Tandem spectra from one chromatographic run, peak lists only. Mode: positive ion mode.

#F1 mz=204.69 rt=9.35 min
{"ions": [[144.9462,10],[130.1022,100],[129.1453,46],[113.0726,10],[112.1405,7],[84.9405,11]]}

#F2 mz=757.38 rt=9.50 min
{"ions": [[698.4833,31],[697.4929,100],[574.5356,8],[573.5682,18],[551.5790,3]]}

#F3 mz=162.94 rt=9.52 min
{"ions": [[104.0362,5],[103.0219,100],[102.0205,26],[84.9285,8],[60.0524,98]]}

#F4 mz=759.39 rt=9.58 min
{"ions": [[700.5737,11],[699.5120,100],[698.7445,22],[575.5762,13],[574.7034,5]]}

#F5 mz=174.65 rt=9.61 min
{"ions": [[158.1160,13],[157.1057,39],[156.0990,100],[130.1350,9],[116.0553,7],[103.0813,4],[60.0222,7]]}

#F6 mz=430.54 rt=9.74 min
{"ions": [[412.9997,34],[399.4092,49],[398.1544,22],[397.3694,58],[389.2761,20],[388.2936,37],[387.2896,100],[386.2274,24],[385.3398,57],[384.4441,48],[383.1747,31],[372.6910,44],[371.3326,36],[369.1877,31],[357.2477,52],[346.9572,28],[345.9619,24],[311.3729,95],[303.8928,83],[302.0804,22],[297.9067,48],[168.8831,18]]}

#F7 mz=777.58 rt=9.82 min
{"ions": [[759.6576,11],[758.2184,15],[745.7975,10],[735.4862,34],[734.5284,25],[733.7570,64],[733.0436,23],[719.2407,67],[717.9980,25],[717.2397,100],[686.3422,10],[653.7199,16],[652.4767,22],[635.5758,8],[624.5061,22],[614.5813,11],[595.5835,23],[593.5518,26],[522.3842,61],[496.3541,41],[494.4325,32],[447.3457,9]]}

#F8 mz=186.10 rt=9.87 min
{"ions": [[169.1004,5],[167.9589,100],[167.0063,68],[153.1110,6],[127.0322,7],[125.9661,38],[124.9374,18],[84.0123,3]]}

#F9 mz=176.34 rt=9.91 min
{"ions": [[159.1325,25],[158.1367,100],[157.1893,67],[156.0437,8],[134.0730,18],[132.1266,28],[118.1354,10],[117.0669,11],[116.0980,44],[114.0658,6],[112.0993,6],[101.9257,4],[96.9975,4],[71.9624,3],[60.0003,40]]}

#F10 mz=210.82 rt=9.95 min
{"ions": [[194.1176,16],[193.1181,100],[192.0895,10],[183.0299,5],[179.0658,4],[178.1714,4],[167.0999,7],[151.1017,10],[150.1301,3],[145.9931,6],[139.0182,6],[132.0977,20],[72.0609,14]]}

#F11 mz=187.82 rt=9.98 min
{"ions": [[171.1321,100],[169.0115,7],[131.1546,8],[124.0695,7],[114.0004,5],[100.1285,9]]}

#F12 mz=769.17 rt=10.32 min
{"ions": [[725.5082,16],[710.6047,24],[709.5820,100],[708.8623,20],[645.6511,4],[585.4795,8],[485.3311,6]]}

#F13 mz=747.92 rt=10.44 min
{"ions": [[715.7098,6],[705.6044,22],[704.4581,20],[703.5128,100],[689.5504,18],[688.4935,22],[687.3990,43],[685.5608,5],[625.4226,6],[624.4792,18],[623.6285,77],[622.5712,45],[621.9117,14],[605.5147,9],[518.3422,6],[494.0974,7],[489.4262,6],[481.2355,8],[465.3371,12],[463.3246,35],[387.3589,6],[386.1954,5]]}

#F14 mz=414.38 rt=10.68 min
{"ions": [[302.2093,17],[301.1458,100],[189.0579,11],[170.9487,9]]}

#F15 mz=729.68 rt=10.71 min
{"ions": [[671.4184,6],[670.4728,16],[669.4788,100],[546.5065,3],[545.5008,18],[523.6896,3]]}

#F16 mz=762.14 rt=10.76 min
{"ions": [[743.0822,4],[729.6387,16],[719.3704,100],[717.8542,5],[703.5808,14],[702.6431,11],[701.5923,32],[700.6863,12],[638.9468,5],[637.2834,6],[621.5819,31],[620.7819,5],[506.4328,13],[504.4005,5],[497.0459,6],[480.5425,6],[479.4938,4],[478.4900,8],[463.3948,4],[441.5357,7],[415.4036,6],[402.2245,6]]}

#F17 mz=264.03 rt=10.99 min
{"ions": [[248.1838,41],[246.2243,22],[245.2748,57],[231.2341,67],[227.0293,44],[221.2410,35],[219.0991,56],[203.1612,37],[194.9691,37],[192.1691,10],[190.1586,100],[181.9416,17],[180.8782,45],[178.9159,16],[176.0877,15],[174.0630,33],[167.0163,17],[153.0800,14],[150.9180,97],[144.1274,69],[119.9062,18],[113.0450,35]]}

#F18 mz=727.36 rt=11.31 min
{"ions": [[683.4999,10],[669.4488,10],[668.6494,5],[667.5004,100],[666.8903,14],[543.4829,22]]}

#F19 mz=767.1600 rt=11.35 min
{"ions": [[750.7863,4],[748.2025,4],[734.9784,7],[733.8131,10],[725.7938,6],[724.5046,10],[723.4745,70],[708.4999,5],[707.4371,100],[679.6516,5],[643.4546,4],[642.5012,12],[625.4884,7],[621.9242,4],[603.6045,4],[598.0825,5],[583.6376,10],[513.5278,4],[512.4124,4],[456.4588,4],[437.4166,6],[404.2974,6]]}

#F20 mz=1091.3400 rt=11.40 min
{"ions": [[1058.9359,58],[1031.6215,100],[1030.6863,40],[1029.7900,95],[1016.8723,45],[1005.7098,48],[978.4243,48],[963.6482,85],[960.7659,38],[949.5822,35],[847.4277,52],[842.4452,68],[812.8208,54],[811.8129,72],[810.9263,39],[798.6531,86],[785.5122,60],[784.6443,49],[783.6533,98],[782.6684,38],[772.6285,40],[770.2061,55]]}

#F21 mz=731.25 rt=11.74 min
{"ions": [[698.5515,6],[672.5117,5],[671.4161,100],[670.3911,97],[669.6338,23],[547.5074,14],[546.5145,25],[545.4419,4]]}

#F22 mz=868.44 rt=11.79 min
{"ions": [[835.7626,20],[825.4529,42],[824.4749,22],[811.6376,18],[810.6011,35],[809.6266,100],[808.5387,63],[807.5612,59],[800.6149,30],[799.5797,73],[793.4385,19],[783.1233,26],[781.8856,32],[780.5690,34],[756.4376,42],[755.6185,31],[613.5956,17],[611.5010,27],[586.3876,21],[585.3220,35],[584.4464,73],[583.8002,21]]}

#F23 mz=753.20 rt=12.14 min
{"ions": [[720.8440,3],[694.4489,24],[693.4210,100],[570.5615,9],[569.4923,33]]}

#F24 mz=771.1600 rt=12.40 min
{"ions": [[727.5199,4],[712.4363,35],[711.4704,100],[710.8109,22],[587.2659,6]]}

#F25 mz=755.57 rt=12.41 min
{"ions": [[697.5767,22],[696.4941,35],[695.4807,100],[573.5443,7],[572.5945,11],[571.5463,27],[549.6059,3]]}

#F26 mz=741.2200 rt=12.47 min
{"ions": [[723.7094,3],[713.4393,4],[698.5879,24],[697.5121,79],[682.6047,96],[681.4205,100],[664.3661,3],[643.3488,4],[642.5507,9],[617.4353,10],[616.4133,22],[615.8018,17],[604.5364,5],[600.4752,5],[599.4031,19],[578.5006,16],[558.5468,9],[557.5682,9],[525.6259,5],[514.4788,4],[456.1996,3],[437.3279,6]]}

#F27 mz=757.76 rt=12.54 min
{"ions": [[699.5120,5],[698.4542,32],[697.4689,100],[574.5261,7],[573.4689,19],[551.5607,3]]}

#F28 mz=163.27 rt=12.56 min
{"ions": [[120.9725,3],[104.0516,6],[102.9816,100],[102.0711,27],[85.0117,7],[60.0681,88]]}

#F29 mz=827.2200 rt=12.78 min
{"ions": [[768.4739,27],[767.4962,100],[766.5140,48],[765.7692,7],[757.6426,6],[643.3521,5]]}

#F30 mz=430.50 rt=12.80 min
{"ions": [[414.6673,19],[401.6971,11],[399.9912,8],[388.2782,8],[387.4115,100],[384.3262,20],[371.2278,37],[370.3387,38],[362.0473,11],[358.3797,14],[357.6942,10],[355.9625,5],[354.8550,42],[333.2474,7],[323.2880,15],[313.2657,17],[261.1422,12],[224.8186,15],[222.2595,9],[205.1096,22],[165.1589,15],[154.1503,16]]}

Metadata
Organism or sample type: Mus musculus
Mass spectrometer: LTQ FT
Time: embryonic day 12.5
Material: motor pool tissue section
Dataset: mouse embryo tissue section nanoDESI data dependent collection
